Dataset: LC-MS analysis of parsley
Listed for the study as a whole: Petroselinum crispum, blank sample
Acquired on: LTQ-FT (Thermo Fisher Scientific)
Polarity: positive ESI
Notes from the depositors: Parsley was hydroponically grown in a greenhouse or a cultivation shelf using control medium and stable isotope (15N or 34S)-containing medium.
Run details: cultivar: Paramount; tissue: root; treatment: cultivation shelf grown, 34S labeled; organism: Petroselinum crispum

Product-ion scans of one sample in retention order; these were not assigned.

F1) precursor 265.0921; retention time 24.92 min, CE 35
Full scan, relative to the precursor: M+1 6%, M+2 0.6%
m/z (Th)	RelativeIntensity
96.871	142
114.959	261
116.993	248
132.937	297
139.039	178
145.001	1124
149.039	828
171.153	118
174.986	190
191.051	640
217.119	190
228.985	10000
247.029	4751
249.044	1195

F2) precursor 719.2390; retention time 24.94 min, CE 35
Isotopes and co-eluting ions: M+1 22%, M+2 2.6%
m/z (Th)	RelativeIntensity
409.225	5322
414.359	8574
547.841	5347
548.569	10000
589.145	8647
701.141	5874

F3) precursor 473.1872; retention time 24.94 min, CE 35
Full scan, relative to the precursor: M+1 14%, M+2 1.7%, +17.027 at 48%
m/z (Th)	RelativeIntensity
264.907	6904
454.980	10000

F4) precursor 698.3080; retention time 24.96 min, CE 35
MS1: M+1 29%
m/z (Th)	RelativeIntensity
528.325	8105
566.385	10000

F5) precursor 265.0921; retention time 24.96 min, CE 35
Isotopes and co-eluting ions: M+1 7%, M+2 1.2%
m/z (Th)	RelativeIntensity
114.920	299
116.939	397
132.947	436
139.005	306
144.974	1109
149.041	339
156.911	240
160.877	197
174.983	145
210.967	434
217.038	142
229.034	10000
246.901	5317
248.785	114

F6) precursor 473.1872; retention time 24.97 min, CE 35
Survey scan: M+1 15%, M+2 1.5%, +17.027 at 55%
m/z (Th)	RelativeIntensity
187.110	5308
340.843	6016
366.077	10000
374.265	8018

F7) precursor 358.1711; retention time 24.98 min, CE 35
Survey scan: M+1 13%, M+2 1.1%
m/z (Th)	RelativeIntensity
150.125	556
210.021	455
224.094	817
229.165	727
241.061	609
259.871	1627
274.245	562
294.271	2837
296.095	10000
299.273	405
312.969	510
340.401	4265

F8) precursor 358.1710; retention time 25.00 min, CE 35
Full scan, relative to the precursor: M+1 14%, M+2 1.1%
m/z (Th)	RelativeIntensity
114.875	478
149.968	209
162.978	122
208.983	833
226.137	229
295.050	10000
326.290	164
340.079	977
340.827	8135

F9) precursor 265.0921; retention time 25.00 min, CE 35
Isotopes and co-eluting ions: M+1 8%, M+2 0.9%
m/z (Th)	RelativeIntensity
96.878	267
98.951	155
116.923	373
132.972	359
138.945	335
145.023	830
148.981	485
160.844	130
175.036	151
211.083	519
221.187	112
228.986	10000
246.997	5601
248.802	325

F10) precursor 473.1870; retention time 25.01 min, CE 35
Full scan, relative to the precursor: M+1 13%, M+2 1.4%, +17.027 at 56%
m/z (Th)	RelativeIntensity
244.396	5205
258.647	3589
264.845	6011
408.987	6821
455.769	10000

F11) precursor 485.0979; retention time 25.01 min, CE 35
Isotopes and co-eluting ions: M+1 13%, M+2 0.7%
m/z (Th)	RelativeIntensity
338.091	104
339.042	193
356.109	10000
467.224	737

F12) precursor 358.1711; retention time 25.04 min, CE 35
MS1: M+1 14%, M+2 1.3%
m/z (Th)	RelativeIntensity
114.953	594
178.964	244
208.863	1065
226.035	163
276.726	106
295.036	10000
340.282	4038
340.982	4641

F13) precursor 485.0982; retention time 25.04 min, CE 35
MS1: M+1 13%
m/z (Th)	RelativeIntensity
337.959	135
339.077	158
356.073	10000
467.285	703

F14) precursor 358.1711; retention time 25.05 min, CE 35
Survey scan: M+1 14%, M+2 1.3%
m/z (Th)	RelativeIntensity
114.870	787
203.108	835
258.760	1198
269.074	1549
271.224	878
277.861	462
295.026	5249
296.038	9351
299.275	462
304.678	555
309.358	650
313.299	1804
327.971	555
341.761	10000
349.913	1516

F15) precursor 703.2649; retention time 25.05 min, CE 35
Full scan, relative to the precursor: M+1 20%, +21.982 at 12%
m/z (Th)	RelativeIntensity
244.974	581
315.032	519
361.304	684
362.669	5928
363.290	8979
495.198	1934
496.852	414
531.842	10000
532.746	4363
536.224	466
609.402	467
684.286	780
685.287	1357

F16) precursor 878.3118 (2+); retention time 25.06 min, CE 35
m/z (Th)	RelativeIntensity
554.203	10000

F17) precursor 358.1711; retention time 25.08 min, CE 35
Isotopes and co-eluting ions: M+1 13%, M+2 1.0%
m/z (Th)	RelativeIntensity
114.860	315
179.037	122
208.931	930
225.968	202
257.923	456
258.878	2170
294.895	10000
340.685	5776

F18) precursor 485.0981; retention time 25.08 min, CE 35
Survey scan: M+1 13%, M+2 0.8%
m/z (Th)	RelativeIntensity
338.116	145
339.056	144
356.147	10000
467.200	803

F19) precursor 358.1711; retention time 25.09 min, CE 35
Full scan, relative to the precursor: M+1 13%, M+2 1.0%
m/z (Th)	RelativeIntensity
149.996	926
209.974	483
223.776	592
226.009	1027
231.101	484
236.272	865
260.188	1998
283.135	645
288.141	592
292.935	5010
294.980	5771
295.934	10000
313.002	699
324.136	481
328.140	1351
340.668	4968
342.309	604

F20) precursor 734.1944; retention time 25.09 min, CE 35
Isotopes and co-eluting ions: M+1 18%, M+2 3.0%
m/z (Th)	RelativeIntensity
276.071	236
318.152	611
346.019	299
364.136	5186
392.427	101
393.976	10000
394.876	159
417.954	187
435.934	238
450.395	118
470.005	167
490.041	118
496.107	670
526.087	6621
556.016	211
563.583	336
564.281	181
601.878	1226
643.932	167
697.964	204

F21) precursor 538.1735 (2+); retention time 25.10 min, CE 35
m/z (Th)	RelativeIntensity
198.969	306
220.020	372
231.095	394
258.140	547
295.087	551
306.046	1088
334.077	7559
368.058	10000
370.575	284
395.111	7373
409.202	7002
413.106	723
434.059	1791
436.062	524
458.031	328
472.140	2517
515.216	655
527.175	742
601.651	854
602.518	548
603.250	570
735.014	6494

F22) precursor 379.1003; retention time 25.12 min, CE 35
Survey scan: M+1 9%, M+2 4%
m/z (Th)	RelativeIntensity
114.955	404
129.016	439
130.053	574
149.931	473
203.093	472
205.131	674
232.950	438
241.103	476
247.067	8423
262.159	643
264.784	1387
275.208	370
291.139	2053
297.157	404
305.210	2966
308.325	5327
319.290	403
333.240	846
342.116	471
361.371	10000
369.181	2059
369.927	1732

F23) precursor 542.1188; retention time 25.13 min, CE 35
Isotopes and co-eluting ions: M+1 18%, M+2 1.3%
m/z (Th)	RelativeIntensity
233.153	439
310.072	934
321.138	390
338.023	10000
339.166	910
413.084	9155
414.114	811
524.224	1141
525.234	246

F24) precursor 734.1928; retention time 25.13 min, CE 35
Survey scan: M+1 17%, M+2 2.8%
m/z (Th)	RelativeIntensity
236.146	167
251.908	357
269.923	179
330.027	202
345.867	142
364.120	6021
365.126	190
375.815	179
394.045	10000
395.063	320
418.053	167
443.715	321
494.380	166
496.250	238
512.290	262
525.156	393
526.121	5938
602.120	1680
613.688	143
617.435	143
627.023	298
628.656	131

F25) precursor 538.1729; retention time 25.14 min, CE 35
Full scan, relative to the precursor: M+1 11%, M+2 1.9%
m/z (Th)	RelativeIntensity
254.038	606
259.073	383
302.052	575
306.254	608
334.076	10000
345.221	992
367.964	9438
376.265	797
377.396	492
393.384	478
394.130	574
395.081	4211
404.107	415
409.160	5527
423.444	383
430.128	478
434.153	2815
439.834	383
463.415	479
471.951	3394
520.102	1842
527.028	865

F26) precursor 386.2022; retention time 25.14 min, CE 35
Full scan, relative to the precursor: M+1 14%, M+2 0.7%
m/z (Th)	RelativeIntensity
229.156	2135
258.223	2300
258.994	1654
261.157	1804
297.239	5435
309.250	2961
312.140	2037
313.290	2961
340.999	2634
346.258	1144
351.328	7256
361.897	2798
366.035	9077
367.301	1797
369.108	10000
381.150	5410

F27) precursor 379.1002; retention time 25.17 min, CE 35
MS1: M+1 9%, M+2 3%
m/z (Th)	RelativeIntensity
111.892	195
130.023	187
203.141	466
204.093	260
234.177	458
243.074	223
246.309	232
247.069	1192
264.766	315
291.308	654
305.370	1097
308.290	3540
325.162	177
331.100	243
337.981	217
344.353	1816
360.185	399
361.309	10000
362.330	5317
369.293	817
370.148	433
370.784	224

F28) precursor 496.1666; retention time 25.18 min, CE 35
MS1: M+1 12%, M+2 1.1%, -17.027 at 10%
m/z (Th)	RelativeIntensity
144.830	474
162.853	2474
181.100	577
253.186	478
267.039	10000
302.935	7852
319.056	509
320.356	4231
321.045	6597
323.118	542
338.948	9067
347.286	473
350.171	509
356.188	5005
382.885	514
396.067	951
407.125	780
425.360	441
450.375	814
477.763	679
478.410	950
479.405	609

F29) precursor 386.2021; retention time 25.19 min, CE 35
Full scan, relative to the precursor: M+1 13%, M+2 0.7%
m/z (Th)	RelativeIntensity
203.122	1611
231.014	1499
259.207	800
275.068	1499
291.040	1957
296.289	1841
301.096	1273
345.785	3345
351.311	3701
357.390	3796
369.103	10000
370.097	2661
377.705	1150
380.987	1964

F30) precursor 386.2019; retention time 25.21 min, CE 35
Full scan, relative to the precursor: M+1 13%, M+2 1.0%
m/z (Th)	RelativeIntensity
110.105	923
114.921	2805
127.047	1006
178.982	1094
188.029	7573
206.241	2103
224.015	7661
287.748	1603
295.118	4719
296.188	8228
321.133	927
321.811	1282
323.063	1096
326.961	1092
331.823	1433
340.218	2700
340.901	1263
350.170	8838
359.368	1177
366.006	1855
368.273	10000
379.816	2678

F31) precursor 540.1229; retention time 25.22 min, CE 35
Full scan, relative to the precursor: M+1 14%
m/z (Th)	RelativeIntensity
231.081	247
233.047	291
308.144	1077
319.182	293
336.039	10000
411.157	8228
465.199	132
522.237	1249

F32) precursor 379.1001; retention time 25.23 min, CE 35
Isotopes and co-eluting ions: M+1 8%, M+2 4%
m/z (Th)	RelativeIntensity
112.044	359
129.053	695
234.241	435
291.327	267
305.252	4685
308.374	3496
341.858	124
343.721	253
344.378	1451
361.369	10000
362.440	4438

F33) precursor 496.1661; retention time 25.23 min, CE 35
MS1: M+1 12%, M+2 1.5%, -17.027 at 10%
m/z (Th)	RelativeIntensity
141.077	707
162.916	2571
189.138	428
207.174	1763
231.013	995
235.244	547
261.050	550
267.106	9102
291.092	901
302.854	6299
317.239	640
321.038	10000
333.164	686
338.884	7754
356.161	6792
383.064	1125
407.222	482
425.347	385
477.477	2085
478.725	929
482.110	1387
487.372	481

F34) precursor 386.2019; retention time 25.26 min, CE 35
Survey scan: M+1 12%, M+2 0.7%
m/z (Th)	RelativeIntensity
114.944	1074
178.203	919
182.091	781
188.113	5127
203.179	768
206.022	2443
212.029	1227
224.118	6260
252.074	1152
258.957	3896
294.945	3357
296.223	9927
304.371	1914
305.170	768
329.229	886
343.326	996
350.193	10000
352.236	1023
365.948	1154
368.166	6865
369.287	1231
376.910	844

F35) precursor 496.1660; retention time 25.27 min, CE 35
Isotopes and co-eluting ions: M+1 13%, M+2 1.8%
m/z (Th)	RelativeIntensity
144.928	667
153.050	222
162.824	2581
206.921	947
214.146	237
231.008	1171
235.298	238
249.000	1020
267.153	5732
285.044	222
302.982	3245
320.378	2825
321.040	10000
338.358	895
338.973	5132
356.152	3743
382.712	230
407.199	407
425.200	252
450.444	297
477.427	327
478.492	326

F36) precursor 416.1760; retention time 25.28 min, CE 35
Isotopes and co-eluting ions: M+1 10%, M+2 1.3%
m/z (Th)	RelativeIntensity
149.981	169
151.963	2063
163.004	390
222.949	172
302.981	166
320.318	364
320.961	3879
322.303	139
338.872	10000
356.122	219
397.477	300
398.100	122
398.705	1484
407.655	112

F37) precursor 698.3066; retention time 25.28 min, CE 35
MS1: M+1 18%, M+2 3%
m/z (Th)	RelativeIntensity
370.456	4138
390.158	5186
426.089	2455
463.144	3108
475.054	1743
476.151	1737
534.211	2773
566.295	4490
598.212	8613
608.393	9316
633.552	10000
680.142	3171
680.937	3135

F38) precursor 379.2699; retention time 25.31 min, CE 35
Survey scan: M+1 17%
m/z (Th)	RelativeIntensity
111.987	525
129.034	2086
233.152	202
234.245	464
305.180	10000
308.197	322
344.348	158
361.326	2329
362.270	364

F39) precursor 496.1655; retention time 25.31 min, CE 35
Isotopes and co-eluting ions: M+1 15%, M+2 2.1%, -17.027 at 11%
m/z (Th)	RelativeIntensity
144.921	951
162.852	2339
181.018	620
206.950	372
231.138	559
249.097	1375
253.187	206
267.049	5210
285.031	529
303.010	5024
320.244	1382
320.941	10000
338.947	7324
356.212	4219
383.087	429
425.152	436
433.763	299
443.230	299
461.095	303
477.477	452
478.478	1707
486.814	373

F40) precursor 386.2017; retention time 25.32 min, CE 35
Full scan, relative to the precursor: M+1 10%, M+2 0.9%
m/z (Th)	RelativeIntensity
124.018	383
133.893	425
159.912	473
188.085	4539
205.946	2825
224.144	6929
237.154	509
259.188	935
262.982	849
271.241	848
295.135	1658
297.773	784
304.980	894
333.076	425
337.094	557
350.060	6714
364.966	425
365.938	594
368.071	10000
373.382	550
377.352	2152
380.767	426

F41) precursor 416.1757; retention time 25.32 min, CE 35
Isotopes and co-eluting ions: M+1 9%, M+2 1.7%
m/z (Th)	RelativeIntensity
149.993	213
152.005	1197
162.816	250
168.034	175
245.919	110
320.886	4788
338.886	10000
356.113	151
370.173	154
398.457	1014
399.173	162

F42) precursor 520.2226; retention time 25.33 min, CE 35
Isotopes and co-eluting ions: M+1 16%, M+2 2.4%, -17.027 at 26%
m/z (Th)	RelativeIntensity
208.995	1647
226.117	576
228.109	859
280.972	1006
282.339	648
295.139	3696
320.219	788
325.022	2418
345.280	1213
358.272	859
370.834	5542
387.010	722
390.310	859
456.529	10000
484.301	927
502.651	8872
503.713	997
511.586	4097
514.009	2072

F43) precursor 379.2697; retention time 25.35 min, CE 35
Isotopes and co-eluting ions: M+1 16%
m/z (Th)	RelativeIntensity
111.994	551
129.026	2136
233.179	180
234.187	393
305.227	10000
308.356	151
361.327	2024
362.408	182

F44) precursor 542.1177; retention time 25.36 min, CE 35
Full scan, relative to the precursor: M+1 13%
m/z (Th)	RelativeIntensity
233.129	478
310.018	934
321.067	508
338.014	10000
411.196	148
413.055	7881
524.171	1288

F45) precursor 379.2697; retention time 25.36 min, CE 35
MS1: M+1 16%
m/z (Th)	RelativeIntensity
112.108	565
129.008	2622
130.127	211
233.174	180
234.171	487
305.228	10000
306.186	2394
308.306	107
361.360	1984
362.353	679

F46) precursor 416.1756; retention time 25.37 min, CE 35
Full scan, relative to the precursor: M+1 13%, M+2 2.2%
m/z (Th)	RelativeIntensity
152.007	785
162.928	330
168.116	134
222.977	284
303.068	400
320.855	5347
338.266	1377
339.008	10000
356.179	194
370.228	184
398.726	1321
399.370	112

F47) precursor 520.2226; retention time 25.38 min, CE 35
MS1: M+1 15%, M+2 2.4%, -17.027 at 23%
m/z (Th)	RelativeIntensity
241.073	2064
242.182	2065
295.222	6938
324.883	4280
327.198	1279
356.192	1932
371.006	3174
456.758	7266
460.925	1750
484.430	5054
502.669	10000
503.279	6382

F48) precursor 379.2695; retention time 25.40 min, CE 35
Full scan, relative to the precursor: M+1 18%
m/z (Th)	RelativeIntensity
111.965	557
129.094	2095
233.189	190
234.207	406
305.184	10000
361.311	1904
362.343	182

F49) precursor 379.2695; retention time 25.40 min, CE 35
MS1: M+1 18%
m/z (Th)	RelativeIntensity
112.059	623
129.061	2705
130.134	336
233.178	181
234.124	453
235.193	126
305.244	10000
306.213	3394
308.339	120
361.348	1975
362.334	1048

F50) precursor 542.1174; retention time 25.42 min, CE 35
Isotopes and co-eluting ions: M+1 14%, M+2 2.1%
m/z (Th)	RelativeIntensity
233.014	669
310.085	730
321.100	358
336.137	235
338.010	10000
411.074	104
413.147	8516
467.009	227
524.264	1146

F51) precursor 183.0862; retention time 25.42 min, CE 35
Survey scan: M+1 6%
m/z (Th)	RelativeIntensity
68.892	390
98.950	211
110.999	356
128.991	991
135.952	154
141.924	2583
147.005	5986
165.005	10000
166.062	101

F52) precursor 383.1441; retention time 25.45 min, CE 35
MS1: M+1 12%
m/z (Th)	RelativeIntensity
145.082	320
175.032	166
203.118	886
217.039	590
221.078	966
227.149	402
245.109	861
263.138	6533
299.177	211
307.222	216
329.202	411
347.176	1373
348.233	549
365.167	10000

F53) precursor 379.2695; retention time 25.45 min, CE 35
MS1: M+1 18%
m/z (Th)	RelativeIntensity
111.979	657
112.990	110
129.018	2644
130.108	385
233.292	226
234.222	528
235.230	137
305.244	10000
306.208	4143
308.305	121
361.335	1803
362.320	1223

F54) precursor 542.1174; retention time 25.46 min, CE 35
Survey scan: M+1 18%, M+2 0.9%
m/z (Th)	RelativeIntensity
232.989	587
310.096	942
321.065	571
336.106	279
336.904	142
338.064	10000
395.016	112
407.855	183
413.193	7642
452.119	112
467.189	161
523.138	242
524.266	972
525.186	112

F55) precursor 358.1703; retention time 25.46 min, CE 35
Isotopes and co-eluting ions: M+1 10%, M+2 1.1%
m/z (Th)	RelativeIntensity
150.093	233
151.171	419
163.021	348
173.001	534
208.923	1149
213.129	277
224.991	232
241.113	233
258.207	1431
258.891	2854
277.308	168
282.792	416
295.085	10000
298.357	462
312.184	829
314.098	233
320.294	300
322.311	232
334.180	164
340.319	6958
341.125	3774
348.782	301

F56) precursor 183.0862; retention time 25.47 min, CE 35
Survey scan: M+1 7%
m/z (Th)	RelativeIntensity
68.936	445
86.922	104
98.947	279
110.931	312
128.969	1082
135.934	140
141.888	2827
146.993	6182
165.067	10000
166.001	110

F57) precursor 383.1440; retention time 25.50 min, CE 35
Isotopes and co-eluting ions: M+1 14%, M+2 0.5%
m/z (Th)	RelativeIntensity
145.042	321
203.071	1021
204.100	556
217.154	660
218.161	366
220.991	1061
222.115	648
227.171	356
228.109	266
245.096	717
246.166	637
263.031	6328
264.056	4680
300.214	218
307.211	368
329.218	323
330.249	331
347.124	908
348.217	1882
349.302	454
365.184	7021
366.182	10000

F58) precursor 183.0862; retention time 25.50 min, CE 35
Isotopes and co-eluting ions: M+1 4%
m/z (Th)	RelativeIntensity
68.912	348
86.916	127
98.905	187
110.914	303
128.933	1081
135.990	152
141.869	2983
146.907	5991
165.023	10000
166.064	131

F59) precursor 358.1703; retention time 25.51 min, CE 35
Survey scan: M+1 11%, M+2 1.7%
m/z (Th)	RelativeIntensity
151.083	4668
208.946	1615
241.124	396
251.227	311
258.908	1440
272.804	402
284.819	483
293.740	1522
294.975	10000
298.187	496
299.175	400
310.175	400
311.279	268
312.917	440
313.949	1050
335.102	440
338.220	744
339.363	749
341.223	1654
343.209	783
349.154	526
355.857	397

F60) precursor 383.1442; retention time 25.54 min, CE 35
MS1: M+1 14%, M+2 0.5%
m/z (Th)	RelativeIntensity
145.061	317
146.081	259
203.074	899
204.103	498
217.062	423
218.209	409
221.132	587
222.094	486
227.084	296
228.107	274
245.138	554
246.173	673
263.077	5698
264.152	4724
307.219	461
329.205	237
330.156	412
347.169	1072
348.155	1575
349.252	448
365.189	6323
366.195	10000
